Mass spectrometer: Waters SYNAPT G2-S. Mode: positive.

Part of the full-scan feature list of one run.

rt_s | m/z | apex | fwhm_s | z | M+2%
200 | 187.113 | 1.1e3 | 48 | - | -
200 | 409.145 | 1.1e3 | 43 | - | -
200 | 249.148 | 6.9e2 | 32 | - | -
200 | 465.171 | 6.5e2 | 40 | - | -
200 | 160.076 | 6.3e2 | 12 | - | -
200 | 123.117 | 3.2e2 | 25 | - | -
200 | 102.014 | 3.0e2 | 20 | - | -
200 | 187.076 | 2.5e2 | 48 | - | -
204 | 130.066 | 1.4e3 | 23 | - | -
204 | 179.064 | 8.0e2 | 20 | - | -
204 | 201.956 | 7.0e2 | 108 | - | -
204 | 253.104 | 6.6e2 | 40 | - | -
204 | 455.190 | 3.8e2 | 40 | - | -
204 | 413.140 | 2.9e2 | 32 | - | -
207 | 477.172 | 1.1e3 | 15 | - | -
207 | 453.211 | 8.8e2 | 60 | - | -
212 | 243.061 | 1.4e3 | 16 | - | -
212 | 141.959 | 1.2e3 | 228 | - | -
212 | 445.168 | 6.6e2 | 23 | - | -
212 | 245.117 | 5.1e2 | 40 | - | -
212 | 139.076 | 3.3e2 | 16 | - | -
212 | 149.024 | 2.1e2 | 49 | - | -
216 | 236.938 | 7.7e2 | 31 | - | -
216 | 347.157 | 6.8e2 | 25 | - | -
216 | 253.180 | 6.5e2 | 28 | - | -
216 | 291.119 | 3.2e2 | 36 | - | -
216 | 325.055 | 3.0e2 | 40 | - | -
216 | 371.164 | 2.4e2 | 44 | - | -
220 | 129.067 | 1.4e3 | 16 | - | -
220 | 125.987 | 1.4e3 | 314 | - | -
220 | 447.121 | 7.0e2 | 16 | - | -
220 | 451.196 | 5.4e2 | 36 | - | -
220 | 309.168 | 5.0e2 | 53 | - | -
220 | 177.958 | 3.9e2 | 79 | - | -
220 | 279.120 | 3.8e2 | 44 | - | -
224 | 367.136 | 1.4e3 | 28 | - | -
224 | 215.069 | 1.3e3 | 13 | - | -
224 | 261.111 | 7.8e2 | 28 | - | -
224 | 393.203 | 5.0e2 | 36 | - | -
224 | 271.151 | 3.9e2 | 44 | - | -
